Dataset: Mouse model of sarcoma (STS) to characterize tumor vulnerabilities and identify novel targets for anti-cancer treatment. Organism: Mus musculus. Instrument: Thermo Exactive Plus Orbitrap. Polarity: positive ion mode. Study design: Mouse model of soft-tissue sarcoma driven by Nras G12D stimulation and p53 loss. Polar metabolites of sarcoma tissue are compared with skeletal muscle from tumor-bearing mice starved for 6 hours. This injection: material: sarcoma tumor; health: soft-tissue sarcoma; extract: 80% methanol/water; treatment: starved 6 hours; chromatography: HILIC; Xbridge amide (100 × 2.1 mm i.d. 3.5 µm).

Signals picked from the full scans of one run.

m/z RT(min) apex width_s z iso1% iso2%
91.054 1.80 4.1e5 19 - - -
138.092 1.80 3.7e5 7 - - -
360.327 1.80 3.5e5 9 1 32 -
348.290 1.80 3.5e5 9 1 24 -
281.102 1.80 3.5e5 8 1 16 -
202.123 1.80 3.1e5 9 - - -
233.111 1.80 2.7e5 9 - - -
93.070 1.80 2.4e5 8 - - -
384.243 1.80 1.8e5 9 1 33 -
286.238 1.80 1.7e5 8 - - -
294.243 1.80 1.7e5 9 - - -
706.470 1.80 1.5e5 8 1 59 -
328.249 1.80 1.5e5 8 - - -
207.095 1.80 1.5e5 6 - - -
118.065 1.80 1.5e5 11 - - -
600.449 1.80 1.3e5 7 1 50 -
790.380 1.80 1.3e5 7 - - -
352.264 1.80 1.3e5 8 - - -
313.237 1.80 1.2e5 8 - - -
359.988 1.80 1.1e5 9 - - -
214.159 1.80 1.1e5 11 - - -
163.076 1.80 9.9e4 11 - - -
461.290 1.80 9.3e4 6 - - -
611.370 1.80 8.7e4 6 - - -
224.020 1.80 8.6e4 9 - - -
733.422 1.80 8.6e4 5 - - -
188.123 1.80 8.4e4 6 - - -
764.543 1.80 8.0e4 11 - - -
445.322 1.80 7.9e4 9 - - -
261.197 1.80 7.7e4 6 - - -
223.064 1.80 7.6e4 9 - - -
325.227 1.80 7.5e4 7 - - -
110.060 1.80 7.3e4 5 - - -
119.086 1.80 6.8e4 17 - - -
360.978 1.80 6.7e4 12 - - -
328.155 1.80 6.6e4 8 - - -
270.243 1.80 6.5e4 7 - - -
157.101 1.80 6.2e4 8 - - -
455.218 1.80 6.1e4 6 - - -
314.248 1.80 6.0e4 6 - - -
399.228 1.80 6.0e4 11 - - -
361.986 1.80 5.9e4 8 - - -
204.139 1.80 5.8e4 5 - - -
466.234 1.80 5.3e4 7 - - -
148.025 1.80 5.2e4 7 - - -
188.144 1.80 5.0e4 6 - - -
260.078 1.80 5.0e4 5 - - -
96.794 1.80 5.0e4 5 - - -
145.101 1.80 4.9e4 12 - - -
186.186 1.80 4.9e4 6 - - -
297.083 1.80 4.6e4 6 - - -
149.133 1.80 4.4e4 23 - - -
113.060 1.80 3.1e4 8 - - -
420.311 1.82 4.3e5 9 - - -
425.136 1.82 3.5e5 8 1 21 -
256.170 1.82 3.5e5 7 1 25 -
173.111 1.82 3.3e5 6 - - -
298.275 1.82 2.9e5 9 1 18 -
342.300 1.82 2.5e5 8 - - -
208.134 1.82 2.4e5 8 - - -
654.333 1.82 2.3e5 8 1 35 -
201.117 1.82 2.2e5 7 - - -
336.233 1.82 2.2e5 8 - - -
345.233 1.82 2.0e5 11 1 22 -
403.284 1.82 1.9e5 11 - - -
166.112 1.82 1.7e5 6 - - -
132.081 1.82 1.4e5 11 - - -
200.144 1.82 1.3e5 5 - - -
363.280 1.82 1.3e5 9 - - -
340.284 1.82 1.3e5 12 - - -
158.154 1.82 1.2e5 6 - - -
258.207 1.82 1.2e5 7 - - -
429.289 1.82 1.1e5 9 - - -
95.086 1.82 1.1e5 25 - - -
147.095 1.82 1.1e5 6 - - -
314.269 1.82 1.0e5 5 - - -
186.128 1.82 1.0e5 5 - - -
86.006 1.82 9.7e4 13 - - -
312.254 1.82 9.1e4 7 - - -
474.249 1.82 8.7e4 12 - - -
337.237 1.82 8.7e4 9 - - -
291.186 1.82 8.4e4 7 - - -
247.178 1.82 8.3e4 9 - - -
264.196 1.82 8.2e4 7 - - -
261.222 1.82 8.2e4 9 - - -
342.244 1.82 7.9e4 7 - - -
339.232 1.82 7.9e4 8 - - -
353.268 1.82 7.6e4 9 - - -
637.306 1.82 7.5e4 5 - - -
144.081 1.82 7.3e4 12 - - -
226.194 1.82 7.2e4 6 - - -
311.237 1.82 7.2e4 7 - - -
175.112 1.82 7.1e4 9 - - -
276.232 1.82 7.0e4 8 - - -
198.128 1.82 6.7e4 7 - - -
252.233 1.82 6.3e4 7 - - -
285.204 1.82 6.3e4 28 - - -
216.175 1.82 6.2e4 17 - - -
131.086 1.82 6.2e4 20 - - -
198.185 1.82 6.0e4 19 - - -
